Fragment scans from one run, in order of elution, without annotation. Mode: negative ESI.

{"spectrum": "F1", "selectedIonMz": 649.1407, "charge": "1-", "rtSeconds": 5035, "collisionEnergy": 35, "mz": [463.191,478.288,491.330,502.396,549.381,588.148,603.348,604.663,605.322,631.455], "RelativeIntensity": [27,24,58,25,26,68,36,192,999,41]}

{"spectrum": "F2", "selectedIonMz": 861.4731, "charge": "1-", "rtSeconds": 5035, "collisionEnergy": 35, "mz": [277.287,303.305,321.253,347.191,540.520,583.498,601.304,815.174,842.941,843.593], "RelativeIntensity": [206,263,900,50,64,45,50,114,111,999]}

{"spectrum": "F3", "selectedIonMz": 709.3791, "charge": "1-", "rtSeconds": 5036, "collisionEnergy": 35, "mz": [249.232,279.231,459.253,461.173,471.233,477.315,529.006,545.431,664.757,691.392], "RelativeIntensity": [530,307,462,172,239,999,157,140,251,868]}

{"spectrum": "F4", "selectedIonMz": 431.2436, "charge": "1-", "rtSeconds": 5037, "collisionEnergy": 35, "mz": [144.987,146.049,147.071,153.090,163.112,286.193,387.190,414.256,415.367,416.977], "RelativeIntensity": [999,619,191,44,53,46,124,51,63,42]}

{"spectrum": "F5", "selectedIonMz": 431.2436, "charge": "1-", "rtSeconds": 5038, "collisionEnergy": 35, "mz": [144.989,163.069,285.282], "RelativeIntensity": [999,36,61]}

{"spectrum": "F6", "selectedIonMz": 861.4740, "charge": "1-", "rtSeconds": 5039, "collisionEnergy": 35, "mz": [260.180,277.230,303.240,321.295,347.077,583.171,601.314,815.270,817.540,843.450], "RelativeIntensity": [287,173,219,999,158,55,47,228,59,886]}

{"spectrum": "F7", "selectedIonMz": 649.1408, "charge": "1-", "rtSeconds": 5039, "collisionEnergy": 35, "mz": [313.251,447.291,519.225,543.395,605.190,606.804,613.136,629.143,630.846,631.650], "RelativeIntensity": [62,47,36,56,999,36,47,65,92,61]}

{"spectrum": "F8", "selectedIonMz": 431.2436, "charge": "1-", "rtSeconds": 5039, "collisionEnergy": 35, "mz": [144.994,146.021,147.086,152.827,162.983,285.184,286.232,387.029,389.203,415.310], "RelativeIntensity": [999,746,153,25,64,56,44,110,121,71]}

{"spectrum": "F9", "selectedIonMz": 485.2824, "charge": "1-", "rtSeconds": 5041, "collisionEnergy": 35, "mz": [280.167,413.198,421.363,422.474,428.310,429.332,430.369,469.324,470.314,471.310], "RelativeIntensity": [462,68,446,118,217,336,75,999,612,78]}

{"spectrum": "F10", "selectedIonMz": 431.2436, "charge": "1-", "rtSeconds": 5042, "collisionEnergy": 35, "mz": [144.933,146.077,147.051,163.052,164.047,286.261,287.261,387.078,414.363,415.388], "RelativeIntensity": [999,636,179,50,23,89,68,160,51,120]}

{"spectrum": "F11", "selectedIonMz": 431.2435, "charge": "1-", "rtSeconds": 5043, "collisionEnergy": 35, "mz": [144.971,162.951,285.308,413.251], "RelativeIntensity": [999,43,81,29]}

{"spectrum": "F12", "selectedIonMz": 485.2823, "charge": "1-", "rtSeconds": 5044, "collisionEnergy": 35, "mz": [280.128,413.266,421.413,422.520,428.333,429.320,455.303,469.284,470.301,471.372], "RelativeIntensity": [473,77,485,125,301,363,86,999,665,114]}

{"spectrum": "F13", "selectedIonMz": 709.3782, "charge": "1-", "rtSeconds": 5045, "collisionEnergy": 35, "mz": [223.237,249.229,253.100,433.299,459.326,477.231,564.186,605.290,645.138,691.099], "RelativeIntensity": [569,999,214,300,239,300,385,191,186,755]}

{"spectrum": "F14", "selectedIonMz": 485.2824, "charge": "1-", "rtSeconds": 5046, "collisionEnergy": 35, "mz": [280.213,413.306,421.377,422.430,428.244,429.355,455.333,469.333,470.295,471.346], "RelativeIntensity": [486,70,427,114,242,373,72,999,637,112]}

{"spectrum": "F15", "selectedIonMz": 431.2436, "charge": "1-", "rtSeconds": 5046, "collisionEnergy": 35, "mz": [144.995,146.021,162.964,285.208], "RelativeIntensity": [999,89,33,62]}

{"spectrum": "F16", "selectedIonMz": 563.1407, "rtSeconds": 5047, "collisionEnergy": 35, "mz": [269.075,311.210,413.253,431.178,443.250,517.107,545.327], "RelativeIntensity": [999,30,40,161,45,27,31]}

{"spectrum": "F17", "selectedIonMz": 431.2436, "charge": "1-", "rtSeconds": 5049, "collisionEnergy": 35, "mz": [144.998,145.952,163.029,285.246,286.286,413.267], "RelativeIntensity": [999,140,42,83,24,22]}

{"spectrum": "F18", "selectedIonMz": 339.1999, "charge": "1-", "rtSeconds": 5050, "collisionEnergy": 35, "mz": [170.025,182.971,184.013,197.115,225.186,238.980,275.174,295.346,297.235,321.351], "RelativeIntensity": [71,999,65,44,36,30,51,53,24,157]}

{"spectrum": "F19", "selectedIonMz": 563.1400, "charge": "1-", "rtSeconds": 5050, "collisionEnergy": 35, "mz": [269.059,311.106,431.104,443.311,519.338,542.980,544.913,545.645], "RelativeIntensity": [999,54,170,21,21,23,31,26]}

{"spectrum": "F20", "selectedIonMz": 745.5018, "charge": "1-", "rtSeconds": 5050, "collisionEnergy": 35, "mz": [255.181,256.238,279.251,280.275,415.153,489.372,509.221,510.509,681.888,728.280], "RelativeIntensity": [804,552,986,933,341,378,237,382,999,218]}

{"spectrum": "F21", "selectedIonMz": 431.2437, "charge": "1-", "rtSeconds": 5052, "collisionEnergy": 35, "mz": [144.974,146.008,163.095,285.230], "RelativeIntensity": [999,158,48,58]}

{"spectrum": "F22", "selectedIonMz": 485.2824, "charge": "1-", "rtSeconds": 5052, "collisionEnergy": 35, "mz": [280.166,281.142,421.368,422.415,428.248,429.307,430.338,469.292,470.268,471.341], "RelativeIntensity": [322,183,144,394,179,383,267,352,999,448]}

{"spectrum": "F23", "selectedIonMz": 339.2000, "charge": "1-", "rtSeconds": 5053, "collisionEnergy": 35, "mz": [170.037,182.938,184.136,197.091,198.057,225.012,225.989,239.167,275.173,321.199], "RelativeIntensity": [75,999,69,54,22,20,26,52,52,120]}

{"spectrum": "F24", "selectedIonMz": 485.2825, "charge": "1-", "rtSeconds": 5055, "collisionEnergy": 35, "mz": [280.146,281.242,421.395,422.364,428.134,429.268,430.323,469.509,470.362,471.316], "RelativeIntensity": [300,222,118,431,170,244,265,392,999,462]}

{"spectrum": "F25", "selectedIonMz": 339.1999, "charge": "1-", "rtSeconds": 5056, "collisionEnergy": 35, "mz": [169.952,182.952,183.986,196.982,225.154,239.096,275.268,295.116,297.253,321.265], "RelativeIntensity": [88,999,79,74,55,45,57,71,40,152]}

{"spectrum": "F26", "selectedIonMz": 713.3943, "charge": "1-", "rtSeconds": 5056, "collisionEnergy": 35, "mz": [263.251,319.045,458.340,459.406,563.492,652.851,667.133,678.147,695.164,695.983], "RelativeIntensity": [102,86,83,218,94,91,999,138,209,77]}

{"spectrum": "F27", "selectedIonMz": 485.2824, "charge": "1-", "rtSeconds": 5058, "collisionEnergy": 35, "mz": [280.163,281.212,421.444,422.392,428.272,429.291,430.376,469.519,470.276,471.329], "RelativeIntensity": [296,247,121,464,121,338,251,235,999,546]}

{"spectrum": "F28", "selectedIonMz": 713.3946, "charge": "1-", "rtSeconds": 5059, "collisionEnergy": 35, "mz": [397.176,410.855,459.162,460.163,477.117,666.709,667.344,677.491,692.922,695.330], "RelativeIntensity": [267,166,241,121,134,386,999,170,281,165]}

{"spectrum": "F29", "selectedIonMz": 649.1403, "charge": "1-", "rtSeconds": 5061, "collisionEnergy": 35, "mz": [453.485,559.222,567.288,588.331,589.597,590.936,605.176,613.297,615.860,631.701], "RelativeIntensity": [37,39,26,33,39,25,999,38,37,56]}

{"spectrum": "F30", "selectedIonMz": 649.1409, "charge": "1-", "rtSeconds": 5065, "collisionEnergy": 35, "mz": [384.112,563.375,565.084,569.738,589.207,604.779,605.393,613.348,617.533,631.369], "RelativeIntensity": [50,42,73,57,77,219,999,60,60,117]}

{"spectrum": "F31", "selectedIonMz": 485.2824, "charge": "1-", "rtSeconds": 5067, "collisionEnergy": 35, "mz": [280.176,421.370,422.480,427.259,428.307,429.318,455.152,469.295,470.291,471.369], "RelativeIntensity": [468,484,122,81,245,335,75,999,597,97]}

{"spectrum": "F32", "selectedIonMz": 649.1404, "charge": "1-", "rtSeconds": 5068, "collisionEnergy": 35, "mz": [412.113,585.365,589.306,590.775,595.186,605.203,610.355,630.691,631.521,633.070], "RelativeIntensity": [34,82,97,31,34,999,40,28,132,29]}

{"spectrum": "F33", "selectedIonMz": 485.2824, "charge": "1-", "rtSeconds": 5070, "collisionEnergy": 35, "mz": [280.159,413.327,421.358,422.472,427.438,428.363,429.369,469.320,470.342,471.416], "RelativeIntensity": [380,69,446,101,98,224,306,999,535,64]}

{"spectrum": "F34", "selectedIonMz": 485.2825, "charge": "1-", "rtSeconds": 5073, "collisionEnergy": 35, "mz": [280.156,413.345,421.389,422.359,427.394,428.329,429.261,469.277,470.329,471.389], "RelativeIntensity": [489,78,476,126,70,237,342,999,653,110]}

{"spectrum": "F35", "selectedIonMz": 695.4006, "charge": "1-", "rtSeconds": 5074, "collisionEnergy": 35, "mz": [209.109,227.244,249.159,415.443,441.460,445.149,463.430,501.313,630.934,677.238], "RelativeIntensity": [93,101,123,165,617,109,274,667,999,784]}

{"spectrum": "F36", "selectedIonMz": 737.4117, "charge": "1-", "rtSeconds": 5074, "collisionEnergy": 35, "mz": [311.188,473.153,501.347,519.269,621.443,695.310,701.394,716.989,717.610,719.333], "RelativeIntensity": [98,97,732,278,999,98,536,186,101,506]}

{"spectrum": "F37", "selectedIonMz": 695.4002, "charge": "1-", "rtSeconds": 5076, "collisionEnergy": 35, "mz": [227.164,249.251,415.398,441.370,445.293,463.318,501.273,631.025,651.081,677.219], "RelativeIntensity": [188,183,150,473,128,329,522,999,96,895]}

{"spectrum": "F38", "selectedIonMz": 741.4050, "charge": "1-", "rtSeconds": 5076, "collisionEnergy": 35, "mz": [285.290,411.059,412.866,487.419,559.397,631.299,656.967,697.343,713.308,723.271], "RelativeIntensity": [274,159,177,155,335,371,187,999,247,594]}

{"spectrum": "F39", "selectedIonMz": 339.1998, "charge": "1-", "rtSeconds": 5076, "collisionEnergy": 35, "mz": [170.101,183.008,184.096,197.073,225.032,253.082,279.158,295.247,297.338,321.258], "RelativeIntensity": [42,999,76,35,42,32,35,42,186,147]}

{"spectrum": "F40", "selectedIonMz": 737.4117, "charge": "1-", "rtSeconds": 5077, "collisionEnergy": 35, "mz": [465.774,483.570,501.384,519.400,621.376,639.340,691.316,701.339,719.074,719.773], "RelativeIntensity": [115,211,544,612,999,136,320,246,853,175]}

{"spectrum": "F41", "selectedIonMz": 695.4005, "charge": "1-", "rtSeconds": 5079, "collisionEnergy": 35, "mz": [441.382,444.810,445.432,459.188,461.463,463.346,501.246,630.991,635.486,677.156], "RelativeIntensity": [562,61,62,67,82,261,476,999,65,808]}

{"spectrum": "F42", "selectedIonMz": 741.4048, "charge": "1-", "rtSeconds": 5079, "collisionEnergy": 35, "mz": [457.319,459.211,604.708,605.356,631.044,661.029,695.048,699.748,705.101,722.555], "RelativeIntensity": [293,374,344,378,639,444,999,309,438,634]}

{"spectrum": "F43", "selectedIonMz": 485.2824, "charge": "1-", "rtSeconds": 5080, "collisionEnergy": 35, "mz": [280.217,281.136,421.363,422.380,428.233,429.233,430.326,469.307,470.347,471.241], "RelativeIntensity": [210,138,93,364,115,218,211,264,999,330]}

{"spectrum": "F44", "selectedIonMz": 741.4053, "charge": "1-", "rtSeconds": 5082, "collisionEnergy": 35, "mz": [387.749,578.779,580.521,587.512,653.520,657.038,668.148,694.971,704.793,723.058], "RelativeIntensity": [220,291,285,284,225,311,368,999,342,591]}

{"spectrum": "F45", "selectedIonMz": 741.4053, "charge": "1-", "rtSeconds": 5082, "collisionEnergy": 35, "mz": [276.336,279.328,389.376,412.438,523.563,632.091,696.442,698.046,723.558,724.432], "RelativeIntensity": [294,999,723,387,445,401,901,265,311,734]}

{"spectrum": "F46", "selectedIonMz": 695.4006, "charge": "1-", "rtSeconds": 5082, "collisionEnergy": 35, "mz": [209.267,279.167,441.402,442.506,460.516,502.286,632.073,650.037,677.555,678.475], "RelativeIntensity": [200,210,753,452,208,607,299,238,999,605]}

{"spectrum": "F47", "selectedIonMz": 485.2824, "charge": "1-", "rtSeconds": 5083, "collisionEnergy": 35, "mz": [280.165,281.209,421.319,422.325,428.305,429.305,430.358,469.320,470.381,471.420], "RelativeIntensity": [259,226,130,495,178,322,294,223,999,662]}

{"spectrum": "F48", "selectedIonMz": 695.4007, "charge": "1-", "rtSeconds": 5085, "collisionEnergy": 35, "mz": [249.235,415.254,441.431,442.449,445.222,459.523,464.325,631.981,677.564,678.356], "RelativeIntensity": [226,248,233,315,259,225,228,248,668,999]}

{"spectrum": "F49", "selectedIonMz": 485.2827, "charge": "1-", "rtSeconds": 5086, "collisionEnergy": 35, "mz": [280.178,281.220,421.459,422.433,428.222,429.332,430.267,469.340,470.293,471.381], "RelativeIntensity": [370,208,165,415,171,364,278,333,999,439]}

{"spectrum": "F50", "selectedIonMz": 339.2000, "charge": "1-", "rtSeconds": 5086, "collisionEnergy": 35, "mz": [170.105,183.073,184.062,196.999,225.095,226.236,239.130,295.199,297.087,321.210], "RelativeIntensity": [63,999,82,47,44,27,43,65,49,127]}

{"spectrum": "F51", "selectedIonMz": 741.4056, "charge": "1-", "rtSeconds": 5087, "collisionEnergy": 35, "mz": [412.386,594.106,651.830,673.508,682.407,683.125,695.933,697.664,698.479,724.371], "RelativeIntensity": [310,263,191,197,206,185,526,288,329,999]}

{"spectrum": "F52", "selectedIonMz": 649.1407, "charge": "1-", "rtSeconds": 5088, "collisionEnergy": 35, "mz": [297.794,401.054,503.062,588.912,602.429,605.236,612.417,613.146,630.787,631.700], "RelativeIntensity": [30,21,26,40,38,999,28,25,22,24]}

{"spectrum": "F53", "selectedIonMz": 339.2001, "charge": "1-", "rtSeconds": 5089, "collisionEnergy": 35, "mz": [169.978,182.933,184.117,197.002,226.070,239.228,295.181,297.200,321.229,323.178], "RelativeIntensity": [47,999,74,52,41,36,63,46,159,40]}

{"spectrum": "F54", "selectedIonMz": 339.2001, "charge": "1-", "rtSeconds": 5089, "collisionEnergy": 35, "mz": [135.083,182.951,184.057,185.054,189.040,242.269,295.276,321.313,322.345,323.313], "RelativeIntensity": [66,999,168,88,399,52,52,112,101,60]}

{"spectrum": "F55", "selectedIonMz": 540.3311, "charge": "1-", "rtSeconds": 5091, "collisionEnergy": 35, "mz": [480.298,522.485], "RelativeIntensity": [999,21]}

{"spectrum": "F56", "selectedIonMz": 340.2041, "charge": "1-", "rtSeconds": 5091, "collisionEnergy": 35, "mz": [135.012,183.053,184.031,185.000,189.160,239.244,295.364,297.269,321.301,322.288], "RelativeIntensity": [64,999,218,170,386,56,61,63,113,123]}

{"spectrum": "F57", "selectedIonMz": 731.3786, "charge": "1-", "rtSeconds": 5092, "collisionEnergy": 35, "mz": [249.280,331.053,381.088,531.196,553.209,684.784,685.962,695.304,712.949,713.578], "RelativeIntensity": [999,268,207,265,293,230,235,707,178,204]}

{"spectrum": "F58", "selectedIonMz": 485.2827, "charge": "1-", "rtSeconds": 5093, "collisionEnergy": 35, "mz": [280.152,281.279,413.265,421.356,422.400,428.246,429.263,469.379,470.372,471.304], "RelativeIntensity": [455,69,71,447,123,239,355,999,505,93]}

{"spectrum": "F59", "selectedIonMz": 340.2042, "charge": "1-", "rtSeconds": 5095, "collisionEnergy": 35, "mz": [135.014,169.914,182.920,184.050,185.096,189.170,275.250,321.377,322.265,324.765], "RelativeIntensity": [76,73,999,316,182,328,85,107,104,114]}

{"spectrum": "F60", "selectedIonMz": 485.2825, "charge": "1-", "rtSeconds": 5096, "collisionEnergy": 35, "mz": [280.169,413.251,421.407,422.401,428.263,429.280,430.376,469.234,470.334,471.348], "RelativeIntensity": [492,75,482,114,295,351,112,999,658,81]}

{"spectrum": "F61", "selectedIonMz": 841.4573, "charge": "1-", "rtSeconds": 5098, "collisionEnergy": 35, "mz": [379.011,397.116,415.342,591.232,609.211,629.314,647.091,724.423,757.612,823.016], "RelativeIntensity": [268,257,66,999,308,251,193,66,88,242]}

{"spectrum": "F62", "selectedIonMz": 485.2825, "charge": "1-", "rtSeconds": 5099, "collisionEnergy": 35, "mz": [280.163,413.321,421.394,422.442,428.257,429.317,430.291,469.266,470.294,471.375], "RelativeIntensity": [416,84,538,114,263,351,87,999,654,96]}

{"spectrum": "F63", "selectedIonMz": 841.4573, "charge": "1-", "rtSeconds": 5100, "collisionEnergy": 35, "mz": [379.268,397.268,415.156,591.219,609.409,629.104,647.260,675.047,820.658,823.643], "RelativeIntensity": [301,313,97,999,351,253,421,148,115,132]}

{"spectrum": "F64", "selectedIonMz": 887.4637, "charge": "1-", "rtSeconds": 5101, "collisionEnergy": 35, "mz": [339.362,391.007,525.663,600.183,755.350,799.128,840.465,841.641,850.555,851.572], "RelativeIntensity": [244,859,204,616,531,999,227,358,319,455]}

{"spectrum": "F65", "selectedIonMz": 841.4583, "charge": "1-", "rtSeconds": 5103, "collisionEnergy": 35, "mz": [249.301,379.047,397.132,415.298,419.148,591.256,609.182,629.047,647.218,805.276], "RelativeIntensity": [188,523,670,139,132,999,650,399,491,164]}

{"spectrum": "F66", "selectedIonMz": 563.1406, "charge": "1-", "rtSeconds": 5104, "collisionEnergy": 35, "mz": [269.048,311.227,413.141,431.015,545.401], "RelativeIntensity": [999,23,29,162,32]}

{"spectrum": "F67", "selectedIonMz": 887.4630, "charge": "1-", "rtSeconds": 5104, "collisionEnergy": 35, "mz": [373.391,694.320,795.758,803.656,829.331,841.212,847.135,850.381,851.354,883.462], "RelativeIntensity": [476,228,211,246,299,930,222,332,999,381]}

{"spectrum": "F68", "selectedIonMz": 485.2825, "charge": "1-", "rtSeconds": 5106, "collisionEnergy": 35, "mz": [280.314,281.303,422.419,429.333,430.373,468.206,469.566,470.405,471.389,472.384], "RelativeIntensity": [194,234,356,268,259,61,195,999,483,86]}

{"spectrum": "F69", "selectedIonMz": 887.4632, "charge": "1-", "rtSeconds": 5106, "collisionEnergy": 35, "mz": [546.860,557.128,604.744,687.083,697.456,801.647,819.213,823.477,843.146,867.054], "RelativeIntensity": [355,214,378,355,226,189,999,274,479,271]}

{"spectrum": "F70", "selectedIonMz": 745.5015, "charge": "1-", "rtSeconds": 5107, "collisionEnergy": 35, "mz": [255.229,256.152,279.321,415.417,416.241,507.491,509.315,510.327,681.951,686.521], "RelativeIntensity": [618,276,999,357,115,134,175,125,773,98]}

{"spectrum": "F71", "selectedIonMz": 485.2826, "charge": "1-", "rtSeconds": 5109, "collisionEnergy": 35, "mz": [280.162,281.240,421.344,422.330,428.152,429.238,430.282,431.209,470.188,471.361], "RelativeIntensity": [218,210,102,406,119,335,370,85,999,471]}

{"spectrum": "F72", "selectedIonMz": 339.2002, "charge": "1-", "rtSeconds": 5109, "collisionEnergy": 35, "mz": [170.013,182.962,183.993,197.021,225.182,239.007,275.299,295.300,321.391,323.179], "RelativeIntensity": [50,999,98,47,51,36,67,110,227,47]}

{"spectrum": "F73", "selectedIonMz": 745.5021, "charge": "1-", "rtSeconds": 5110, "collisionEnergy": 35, "mz": [279.303,280.305,415.179,416.496,489.234,507.122,510.355,681.819,699.829,710.638], "RelativeIntensity": [999,573,284,194,289,139,359,900,104,100]}

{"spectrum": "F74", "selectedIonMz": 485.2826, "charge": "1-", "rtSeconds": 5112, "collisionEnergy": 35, "mz": [280.113,281.180,414.429,422.441,423.380,429.075,430.211,469.347,470.363,471.394], "RelativeIntensity": [275,193,69,360,105,368,224,149,999,448]}

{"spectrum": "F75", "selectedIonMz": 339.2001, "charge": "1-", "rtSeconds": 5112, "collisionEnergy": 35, "mz": [170.087,182.990,184.040,225.233,239.175,253.092,279.217,295.257,321.287,323.356], "RelativeIntensity": [61,999,102,51,45,33,31,134,230,34]}

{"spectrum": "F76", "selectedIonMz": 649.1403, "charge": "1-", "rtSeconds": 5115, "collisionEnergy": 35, "mz": [283.225,563.189,564.943,603.062,605.217,607.129,613.253,620.982,629.080,631.271], "RelativeIntensity": [28,41,42,97,999,48,43,39,29,109]}

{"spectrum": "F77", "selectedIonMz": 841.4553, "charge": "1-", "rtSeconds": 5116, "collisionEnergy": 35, "mz": [397.256,398.283,416.286,591.308,592.370,609.310,630.313,648.276,782.507,824.168], "RelativeIntensity": [763,384,241,999,785,267,278,291,206,269]}

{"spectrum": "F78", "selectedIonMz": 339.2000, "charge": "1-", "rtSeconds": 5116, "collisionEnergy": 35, "mz": [170.077,183.052,184.085,197.126,239.177,253.121,275.237,295.318,321.352,323.176], "RelativeIntensity": [34,999,73,47,42,38,48,155,166,36]}

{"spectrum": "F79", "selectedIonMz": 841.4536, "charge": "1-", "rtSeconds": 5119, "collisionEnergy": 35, "mz": [397.160,398.076,415.261,532.173,591.178,592.228,596.849,610.083,648.325,746.630], "RelativeIntensity": [873,653,305,289,647,999,388,582,585,356]}

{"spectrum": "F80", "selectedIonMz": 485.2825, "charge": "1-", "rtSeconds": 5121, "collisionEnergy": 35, "mz": [280.139,413.297,421.356,422.349,428.290,429.207,455.329,469.285,470.318,471.475], "RelativeIntensity": [591,93,550,99,346,423,80,999,751,90]}

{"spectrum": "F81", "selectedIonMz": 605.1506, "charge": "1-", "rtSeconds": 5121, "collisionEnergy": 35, "mz": [268.990,311.059,443.119,455.088,473.138,545.193,563.152], "RelativeIntensity": [999,54,40,27,288,300,671]}

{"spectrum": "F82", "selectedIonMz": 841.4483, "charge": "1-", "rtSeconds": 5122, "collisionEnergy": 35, "mz": [319.025,379.074,397.108,415.040,428.913,591.166,608.741,609.371,629.220,647.007], "RelativeIntensity": [103,639,506,260,81,999,249,83,372,263]}

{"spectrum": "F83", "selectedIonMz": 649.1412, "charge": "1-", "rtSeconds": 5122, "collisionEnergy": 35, "mz": [391.324,491.244,565.141,568.864,584.589,585.476,588.365,605.261,608.432,631.382], "RelativeIntensity": [32,43,33,120,33,35,46,999,57,403]}

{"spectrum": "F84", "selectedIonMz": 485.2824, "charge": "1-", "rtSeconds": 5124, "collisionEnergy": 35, "mz": [280.189,281.179,421.352,422.392,428.264,429.282,430.206,469.300,470.323,471.287], "RelativeIntensity": [461,70,439,98,234,378,87,999,593,89]}

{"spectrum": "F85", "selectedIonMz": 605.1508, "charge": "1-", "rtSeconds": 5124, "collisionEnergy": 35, "mz": [269.049,311.095,443.172,473.186,545.205,563.216], "RelativeIntensity": [999,60,57,349,332,712]}

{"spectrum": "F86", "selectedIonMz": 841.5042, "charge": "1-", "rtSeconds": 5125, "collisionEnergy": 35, "mz": [249.252,305.125,379.208,397.179,415.213,591.171,608.788,609.409,629.145,647.112], "RelativeIntensity": [135,151,320,645,237,999,174,536,357,421]}

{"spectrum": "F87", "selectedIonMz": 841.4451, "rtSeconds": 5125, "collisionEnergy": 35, "mz": [277.305,378.996,397.208,415.107,591.282,609.106,629.167,647.118,823.163,824.183], "RelativeIntensity": [82,629,594,195,999,544,433,423,139,85]}

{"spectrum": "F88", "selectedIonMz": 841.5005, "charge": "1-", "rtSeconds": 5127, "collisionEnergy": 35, "mz": [379.203,396.722,397.332,415.227,591.260,609.179,629.129,647.079,795.684,797.332], "RelativeIntensity": [576,165,593,155,558,999,617,517,149,131]}

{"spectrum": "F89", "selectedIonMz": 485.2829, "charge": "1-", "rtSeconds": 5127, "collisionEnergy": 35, "mz": [280.143,281.228,413.316,421.368,422.463,428.307,429.270,469.354,470.294,471.394], "RelativeIntensity": [524,93,84,518,110,280,451,999,692,89]}

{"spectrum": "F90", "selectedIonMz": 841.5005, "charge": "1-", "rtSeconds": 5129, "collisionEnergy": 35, "mz": [397.205,415.320,538.100,592.300,609.636,629.931,647.266,648.068,738.056,782.436], "RelativeIntensity": [807,677,836,581,999,667,441,819,457,617]}

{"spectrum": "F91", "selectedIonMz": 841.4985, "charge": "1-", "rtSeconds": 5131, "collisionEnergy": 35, "mz": [379.326,397.466,415.238,592.329,609.532,610.230,647.363,648.232,780.304,782.979], "RelativeIntensity": [776,363,434,999,337,370,375,490,409,359]}

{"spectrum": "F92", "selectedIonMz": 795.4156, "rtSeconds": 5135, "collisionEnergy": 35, "mz": [253.122,291.245,309.154,327.399,545.215,633.389,651.407,713.272,730.913,749.180], "RelativeIntensity": [162,87,251,128,349,490,195,96,999,455]}

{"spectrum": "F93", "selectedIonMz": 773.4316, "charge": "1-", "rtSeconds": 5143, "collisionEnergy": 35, "mz": [429.435,485.256,674.003,681.657,727.371,729.024,741.405,754.947,755.605,768.679], "RelativeIntensity": [389,416,907,398,594,826,433,999,541,773]}

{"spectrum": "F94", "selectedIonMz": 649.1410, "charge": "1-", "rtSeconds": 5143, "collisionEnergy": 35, "mz": [258.858,423.263,449.396,527.073,587.422,589.261,603.376,605.154,618.487,631.732], "RelativeIntensity": [41,50,45,29,37,29,31,999,53,73]}

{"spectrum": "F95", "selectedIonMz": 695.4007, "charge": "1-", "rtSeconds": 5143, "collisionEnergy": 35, "mz": [249.224,415.299,441.443,462.511,463.261,537.449,630.941,651.174,677.089,677.768], "RelativeIntensity": [107,138,280,69,226,128,999,84,222,72]}

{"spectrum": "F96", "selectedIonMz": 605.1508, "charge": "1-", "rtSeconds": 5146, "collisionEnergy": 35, "mz": [268.988,311.076,443.165,455.281,473.185,545.157,563.229], "RelativeIntensity": [999,53,58,25,397,317,696]}

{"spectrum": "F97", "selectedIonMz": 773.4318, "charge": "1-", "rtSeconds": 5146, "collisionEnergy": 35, "mz": [502.840,583.385,690.845,694.893,716.613,719.648,727.470,729.237,737.164,755.246], "RelativeIntensity": [208,226,225,407,208,346,414,999,371,681]}

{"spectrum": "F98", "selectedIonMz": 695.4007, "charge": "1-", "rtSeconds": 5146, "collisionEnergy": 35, "mz": [209.063,279.341,441.291,445.263,462.274,463.333,537.306,630.988,676.504,677.352], "RelativeIntensity": [137,144,334,136,199,137,134,999,124,351]}

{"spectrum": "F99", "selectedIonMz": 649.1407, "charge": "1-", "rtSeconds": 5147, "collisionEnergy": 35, "mz": [413.362,483.841,543.206,561.224,581.255,587.858,603.159,605.110,621.258,631.107], "RelativeIntensity": [23,30,33,26,23,86,99,999,29,47]}

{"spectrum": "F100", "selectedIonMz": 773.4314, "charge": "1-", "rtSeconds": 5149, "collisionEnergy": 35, "mz": [497.271,545.258,602.979,643.254,661.508,677.129,705.891,727.125,737.320,755.081], "RelativeIntensity": [456,740,648,478,472,999,463,953,512,599]}

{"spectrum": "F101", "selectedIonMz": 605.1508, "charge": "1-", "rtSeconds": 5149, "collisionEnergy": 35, "mz": [269.026,310.988,443.111,455.099,473.173,545.139,563.250,569.286,586.936], "RelativeIntensity": [999,53,40,25,357,321,794,25,32]}

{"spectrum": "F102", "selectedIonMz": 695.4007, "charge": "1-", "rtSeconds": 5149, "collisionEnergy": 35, "mz": [249.198,415.435,441.400,461.334,462.346,463.437,537.325,631.040,651.181,677.161], "RelativeIntensity": [148,79,216,97,160,100,92,999,83,207]}

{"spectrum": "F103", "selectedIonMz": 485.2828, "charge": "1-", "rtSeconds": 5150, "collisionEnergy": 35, "mz": [280.226,281.295,421.302,422.284,427.324,428.337,429.381,469.309,470.268,471.302], "RelativeIntensity": [429,59,409,156,56,199,341,999,665,108]}

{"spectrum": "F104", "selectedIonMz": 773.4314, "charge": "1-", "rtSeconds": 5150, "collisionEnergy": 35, "mz": [538.347,640.302,696.263,700.102,711.852,728.398,738.324,755.011,757.746,758.708], "RelativeIntensity": [330,421,434,312,338,992,339,999,336,558]}

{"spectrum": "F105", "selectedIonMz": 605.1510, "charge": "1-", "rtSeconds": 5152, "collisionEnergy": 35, "mz": [269.120,311.141,443.161,473.152,545.117,563.192,587.284], "RelativeIntensity": [999,37,58,312,231,600,26]}

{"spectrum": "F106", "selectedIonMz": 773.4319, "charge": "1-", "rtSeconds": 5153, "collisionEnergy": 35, "mz": [310.264,431.208,441.084,492.872,586.643,699.805,728.440,730.124,735.197,755.105], "RelativeIntensity": [171,236,178,197,211,198,999,487,610,759]}

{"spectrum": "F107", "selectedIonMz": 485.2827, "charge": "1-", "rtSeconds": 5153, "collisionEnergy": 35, "mz": [280.192,413.341,421.299,422.363,427.334,428.248,429.314,455.423,469.311,470.335], "RelativeIntensity": [416,69,396,145,91,248,411,79,999,677]}

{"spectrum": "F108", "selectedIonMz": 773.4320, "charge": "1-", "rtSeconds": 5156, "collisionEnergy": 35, "mz": [414.491,506.930,698.803,700.597,706.085,727.851,728.687,729.875,755.008,756.058], "RelativeIntensity": [262,317,352,331,694,999,336,377,609,705]}

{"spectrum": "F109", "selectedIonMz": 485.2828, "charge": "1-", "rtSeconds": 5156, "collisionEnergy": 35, "mz": [280.181,413.212,421.402,427.515,428.363,429.302,430.339,469.315,470.417,471.466], "RelativeIntensity": [484,71,445,122,286,307,82,999,589,95]}

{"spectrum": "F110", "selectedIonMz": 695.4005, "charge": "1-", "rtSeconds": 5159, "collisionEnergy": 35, "mz": [249.147,442.521,446.215,459.310,463.282,464.268,631.977,650.393,665.382,678.040], "RelativeIntensity": [184,129,284,107,197,389,539,172,187,999]}

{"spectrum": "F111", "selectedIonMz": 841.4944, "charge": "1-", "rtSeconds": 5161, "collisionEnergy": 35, "mz": [542.729,563.612,564.529,592.780,619.697,741.580,749.893,774.203,804.137,815.095], "RelativeIntensity": [333,315,510,470,231,557,568,999,295,374]}

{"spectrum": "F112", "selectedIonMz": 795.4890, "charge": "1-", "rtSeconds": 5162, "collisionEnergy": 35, "mz": [249.011,253.060,292.324,309.267,545.258,546.293,560.346,564.027,731.852,750.568], "RelativeIntensity": [423,519,445,317,330,952,732,432,999,460]}

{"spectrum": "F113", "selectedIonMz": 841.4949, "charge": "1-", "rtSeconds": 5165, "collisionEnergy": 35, "mz": [582.195,592.516,642.202,700.011,712.134,723.591,766.306,782.095,798.529,821.893], "RelativeIntensity": [325,541,465,495,336,528,999,329,811,256]}

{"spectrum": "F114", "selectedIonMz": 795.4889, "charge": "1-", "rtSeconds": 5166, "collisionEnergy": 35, "mz": [253.094,254.193,309.090,327.363,545.346,546.390,560.426,732.019,736.099,750.247], "RelativeIntensity": [463,323,262,586,404,335,303,999,225,403]}

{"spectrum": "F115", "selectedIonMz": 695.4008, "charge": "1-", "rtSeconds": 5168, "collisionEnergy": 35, "mz": [303.214,366.133,415.273,429.280,440.341,501.354,612.573,631.944,652.008,678.063], "RelativeIntensity": [128,142,378,155,243,136,166,417,130,999]}

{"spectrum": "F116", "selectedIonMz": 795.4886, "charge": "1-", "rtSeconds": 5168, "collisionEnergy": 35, "mz": [249.284,253.059,254.197,309.357,327.338,328.347,546.258,560.362,732.039,750.256], "RelativeIntensity": [407,232,210,174,215,231,260,203,897,999]}

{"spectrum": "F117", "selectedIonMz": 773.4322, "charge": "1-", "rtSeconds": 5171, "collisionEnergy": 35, "mz": [537.394,576.605,622.409,645.147,677.135,709.105,713.586,719.380,728.932,737.483], "RelativeIntensity": [546,721,912,999,683,574,802,790,641,651]}

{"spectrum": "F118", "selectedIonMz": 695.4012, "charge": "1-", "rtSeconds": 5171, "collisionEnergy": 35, "mz": [249.265,279.212,415.415,441.373,459.495,463.269,631.012,651.067,676.955,677.579], "RelativeIntensity": [126,101,89,358,69,86,999,125,254,145]}

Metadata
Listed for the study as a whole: Petroselinum crispum, blank sample
Acquired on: LTQ-FT (Thermo Fisher Scientific)
This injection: tissue: shoot; treatment: greenhouse grown; cultivar: Paramount; organism: Petroselinum crispum
Dataset: LC-MS analysis of parsley
Accession: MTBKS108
